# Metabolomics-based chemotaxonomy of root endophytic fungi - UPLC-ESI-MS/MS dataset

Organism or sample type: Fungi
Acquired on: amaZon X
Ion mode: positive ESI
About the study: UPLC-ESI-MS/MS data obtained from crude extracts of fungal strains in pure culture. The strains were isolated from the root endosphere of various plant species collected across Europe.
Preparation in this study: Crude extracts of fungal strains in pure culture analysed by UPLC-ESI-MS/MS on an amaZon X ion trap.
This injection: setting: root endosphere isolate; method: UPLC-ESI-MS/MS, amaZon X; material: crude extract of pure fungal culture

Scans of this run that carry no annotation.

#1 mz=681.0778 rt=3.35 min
<mz>227.9908 275.2718 283.1153 319.9587 351.9623 352.7088 358.8653 401.0533 412.9598 422.8394 435.8033 441.8177 466.8660 472.8653 484.9485 527.7714 588.0841 599.9281 605.0848 605.3375 615.7419 623.3972 639.8030 645.0448 661.0171 661.7084 662.1807 663.0235</mz>
<ab>14 22 11 13 100 13 12 16 14 27 22 66 18 12 10 17 22 26 26 50 62 25 16 13 10 10 28 28</ab>

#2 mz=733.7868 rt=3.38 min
<mz>373.8171 438.9280 439.7834 441.8263 537.9768 539.8414 623.3712 623.6429</mz>
<ab>4 4 12 100 5 12 14 5</ab>

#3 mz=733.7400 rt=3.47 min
<mz>313.8340 346.8348 379.0877 408.9904 418.8670 426.9886 441.0218 442.1861 443.9597 444.9212 445.9599 461.7410 468.8669 543.0217 543.6817 563.8663 598.9912 612.2424 616.9279 622.3982 622.9600 626.3973 658.1171 660.0840 683.9598 712.1156 712.9912 715.9551</mz>
<ab>22 14 25 23 42 15 19 27 26 100 73 17 23 45 48 20 15 18 15 51 34 39 15 32 29 44 23 27</ab>

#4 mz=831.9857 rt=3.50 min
<mz>355.2717 432.9417 440.8690 495.8029 525.0846 525.9065 530.6780 543.0532 568.0531 574.8031 587.6202 599.3655 620.0572 622.9910 636.0843 636.9906 666.0536 698.0872 717.3397 721.9405 766.1163 782.8661 784.8351 785.9833 789.7731 793.8976 794.8033 814.2089</mz>
<ab>27 39 35 26 42 38 49 46 52 29 22 91 53 48 100 74 42 50 32 27 45 30 28 46 25 53 70 27</ab>

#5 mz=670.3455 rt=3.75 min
<mz>561.9908 604.0234 605.0300 620.0603 622.0114 622.9685 635.0043 652.0120 652.9992</mz>
<ab>8 8 11 8 100 38 7 4 28</ab>

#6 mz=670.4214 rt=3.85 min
<mz>561.9724 603.9754 605.0123 619.9620 621.9462 622.9998 635.0632 651.9837 653.0010</mz>
<ab>7 5 6 6 100 36 6 8 21</ab>

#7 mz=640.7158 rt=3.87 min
<mz>330.8865 342.8658 346.8655 378.8426 411.9905 420.9816 441.2117 441.8029 442.9271 459.1156 479.8032 487.8656 506.0533 552.8665 557.1200 573.0344 577.2729 579.9400 604.1344 604.9635 605.2449 620.0303 621.0569 621.3582 622.0705 623.0410 623.2781 624.0060</mz>
<ab>31 7 7 9 7 7 9 12 11 8 8 7 9 10 8 7 7 8 8 7 10 9 40 10 9 100 10 20</ab>

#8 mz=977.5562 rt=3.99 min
<mz>318.7720 365.6789 430.8656 553.9313 555.9415 556.8835 601.8363 641.4698 650.9706 667.9908 669.2086 676.0533 679.9284 695.1747 705.0496 763.0036 763.9370 775.8671 782.1599 783.0723 785.8657 810.5840 857.3658 885.2733 912.4594 935.2165 939.1789 941.9970</mz>
<ab>17 16 17 12 100 23 9 12 19 12 22 12 10 22 22 11 15 16 19 21 10 12 16 12 10 12 9 11</ab>

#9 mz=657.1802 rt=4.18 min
<mz>485.9731 486.9977 503.9571 621.0183 622.1130 638.1186 639.1530 640.1490</mz>
<ab>20 8 13 13 7 7 100 22</ab>

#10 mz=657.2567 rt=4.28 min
<mz>280.8967 341.8968 435.2715 447.1782 458.0183 485.8992 487.0934 497.9907 503.0796 526.0545 528.0224 541.0844 569.9312 592.0532 595.1698 596.0510 608.9421 609.1816 620.1956 621.0524 621.2220 622.0466 638.1344 638.7012 639.1210 639.3821 640.0426 640.2278</mz>
<ab>7 7 6 6 10 17 20 8 10 8 12 11 11 11 26 11 6 13 13 23 16 23 13 9 100 13 49 16</ab>

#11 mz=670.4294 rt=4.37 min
<mz>555.9366 556.8694 562.9230 567.9209 573.9470 574.9196 580.9111 598.9189 603.9550 621.9442 622.9648 634.9450 651.9728 652.9688</mz>
<ab>7 7 5 5 15 7 7 6 13 100 28 6 5 9</ab>

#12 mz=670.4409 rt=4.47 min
<mz>537.9199 555.9467 556.9159 562.9274 567.9478 573.9799 574.9449 580.9847 585.9103 591.9094 599.0146 604.0057 616.9879 620.0347 621.1045 621.9792 622.9778 633.0157 634.9805 653.0419</mz>
<ab>7 30 11 11 5 46 23 11 7 11 9 21 4 8 4 100 25 4 13 6</ab>

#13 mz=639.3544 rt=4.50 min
<mz>187.9862 298.9725 299.8715 302.8967 330.9100 331.8723 350.9761 358.7960 359.8029 397.0044 409.8426 440.8969 485.9883 524.1182 562.8769 570.9957 571.9785 572.9727 581.7739 584.8909 589.8657 591.9409 603.0780 603.9278 619.0468 620.0120 621.1818 622.0667</mz>
<ab>11 16 11 10 51 11 43 12 12 18 12 11 31 10 9 18 10 18 17 10 10 11 84 28 12 22 100 26</ab>

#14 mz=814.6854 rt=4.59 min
<mz>342.9916 344.0414 362.0807 363.0226 379.9917 405.0218 457.1337 475.2039 476.1669 493.1751 513.1668 570.3261 571.1722 588.3780 589.3068 606.3200 683.3163 684.3848 685.2628 700.3884 701.4526 702.4540 703.6609 778.0278 787.5541 796.5964 797.5522 798.6216</mz>
<ab>9 12 28 12 10 10 39 46 24 21 45 40 9 39 15 11 13 17 10 13 100 24 10 10 9 86 50 25</ab>

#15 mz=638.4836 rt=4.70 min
<mz>529.9758 571.9209 572.9391 588.0106 589.9700 590.9935 591.9983 603.0074 620.1093 621.0441</mz>
<ab>8 7 11 6 100 33 10 7 5 23</ab>

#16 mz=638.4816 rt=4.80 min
<mz>529.9327 561.9737 571.9465 572.9846 573.9725 587.8839 589.9732 590.9799 591.9565 618.2648 619.0753 620.0527 621.0436 622.1857</mz>
<ab>7 6 12 10 7 7 100 37 4 4 5 7 11 7</ab>

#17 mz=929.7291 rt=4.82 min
<mz>420.8857 529.1600 531.1221 555.0825 589.9263 601.1738 617.1010 619.9951 636.0831 637.0858 637.9990 639.0068 640.0477 640.9991 909.0134 909.5456 927.7212</mz>
<ab>4 8 4 4 5 4 4 4 20 10 100 21 6 9 4 5 36</ab>

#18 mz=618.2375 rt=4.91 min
<mz>325.8793 342.9904 350.9288 360.8631 380.7875 400.8287 401.6798 402.3188 408.0531 422.0218 479.0169 481.0241 481.8545 483.9903 488.0389 488.8478 494.9385 501.9339 525.8541 545.0685 556.1469 559.1918 568.4283 587.1021 598.0814 599.0261 600.1608 601.1287</mz>
<ab>20 17 19 27 17 18 21 39 21 22 27 44 31 17 76 18 29 24 17 24 22 28 19 28 59 19 100 36</ab>

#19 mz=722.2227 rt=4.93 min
<mz>335.9830 359.0360 365.0467 375.1781 377.9906 378.9281 380.7686 394.9161 395.9019 397.0888 408.9645 411.9544 414.1071 414.8764 419.0229 576.2703 577.2155 578.3148 591.0535 615.9411 645.0320 675.0919 702.1869 703.1174 704.1136 704.3881 704.9649 705.3334</mz>
<ab>7 7 7 9 8 14 9 32 7 8 8 16 31 7 11 100 28 10 9 8 9 8 26 32 13 17 9 12</ab>

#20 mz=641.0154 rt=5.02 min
<mz>256.8170 298.8982 364.9214 372.9115 460.9477 485.9699 486.9881 488.0417 494.8494 498.0821 502.9980 504.9465 516.1611 561.0844 573.0461 580.9596 589.9897 590.9824 592.0031 603.1005 606.1166 609.0721 621.0334 622.1384 623.0602 623.2123 623.9225 624.1495</mz>
<ab>9 9 20 35 28 28 14 11 13 14 25 11 9 9 10 8 20 71 16 17 18 17 100 59 68 24 21 10</ab>

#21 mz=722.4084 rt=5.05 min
<mz>350.9209 376.8975 378.1401 396.1472 401.8974 407.0265 408.9368 504.0844 538.1785 543.8657 553.9907 576.2676 577.1458 578.3640 612.1472 616.0845 641.0803 652.1997 656.1693 657.2537 666.9985 672.4295 686.8994 691.1229 702.0506 704.3617 705.0092 705.3639</mz>
<ab>29 64 70 36 28 35 85 26 57 35 27 85 25 56 29 36 42 25 25 27 29 27 25 59 31 93 26 100</ab>

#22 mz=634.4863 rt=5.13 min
<mz>291.9592 415.9120 471.0572 494.8100 521.9507 522.9119 532.8910 537.8883 538.8977 539.8196 540.8705 542.0203 548.0021 550.9180 551.8947 567.8873 568.9277 569.9323 584.0557 585.0127 585.9463 586.9635 587.9219 588.9357 615.8340 616.1309 617.9842 631.9465</mz>
<ab>10 8 13 12 12 11 10 17 43 21 13 8 9 12 12 16 29 46 11 13 100 92 74 9 17 16 22 10</ab>

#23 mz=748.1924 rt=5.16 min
<mz>239.8966 328.9280 435.9179 437.9594 462.1784 479.8460 502.9677 519.8656 521.8536 522.8909 530.2094 538.9592 556.1471 588.0219 595.9595 615.9368 639.9607 640.9273 664.8682 683.1783 684.2159 713.1779 716.3970 719.1890 729.0443 730.0424 730.2095 731.0902</mz>
<ab>17 20 23 19 24 20 19 22 24 26 29 30 17 20 18 18 30 37 18 18 18 26 17 30 55 100 23 97</ab>

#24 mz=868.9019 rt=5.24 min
<mz>380.1547 398.1594 399.1818 560.3271 706.4713 707.4117 708.4384 722.4266 723.3805 724.4571</mz>
<ab>5 62 17 7 100 44 8 96 40 9</ab>

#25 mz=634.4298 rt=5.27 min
<mz>179.8654 277.0845 308.9593 311.9280 326.9907 378.0219 378.8830 380.0021 394.3362 405.9278 419.8969 436.8970 480.1157 511.8667 538.0846 559.0874 570.0623 579.2412 586.0126 587.9114 588.9901 598.0389 598.9683 609.3029 615.0197 616.0731 617.0395 624.6799</mz>
<ab>24 36 34 32 30 28 54 39 32 25 70 23 24 38 33 54 29 27 40 49 26 49 33 31 60 100 51 24</ab>

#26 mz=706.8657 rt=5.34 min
<mz>398.1703 399.1259 560.3009 561.2734</mz>
<ab>28 5 100 27</ab>

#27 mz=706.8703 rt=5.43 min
<mz>362.9244 363.9387 364.9544 365.9369 380.1921 398.1603 399.1497 560.2931 561.2754 562.3115</mz>
<ab>11 8 18 5 8 27 7 100 36 6</ab>

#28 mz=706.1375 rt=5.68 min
<mz>325.0167 332.9290 398.1280 398.2998 559.3077 560.2795 561.2928 602.0341 629.8658 630.3004 631.2289 646.9944 647.1619 685.9996 686.2966 687.2374 688.0418 689.2737 704.5169</mz>
<ab>8 4 23 7 6 100 39 5 5 5 7 6 4 5 5 9 9 11 8</ab>

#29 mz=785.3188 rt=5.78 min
<mz>382.0220 403.9846 410.8867 411.8310 412.1476 412.8181 414.0217 429.1154 469.9967 571.9595 621.1490 679.1812 693.8277 703.0972 710.1251 726.1847 731.2105 747.2951 748.0379 749.1885 753.3957 754.1196 764.9058 765.1970 766.1903 766.3986 767.2104 768.2667</mz>
<ab>10 64 100 35 31 23 11 11 24 10 12 11 14 11 10 19 10 10 10 10 15 11 20 56 79 32 44 17</ab>

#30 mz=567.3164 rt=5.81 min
<mz>295.0663 362.9858 365.0898 390.9781 519.3945 529.0219 531.2003 532.9163 535.1499 547.2557 548.1602 549.2365 549.9583 550.2754 550.9575</mz>
<ab>11 15 14 7 8 5 6 5 5 45 7 100 5 29 4</ab>
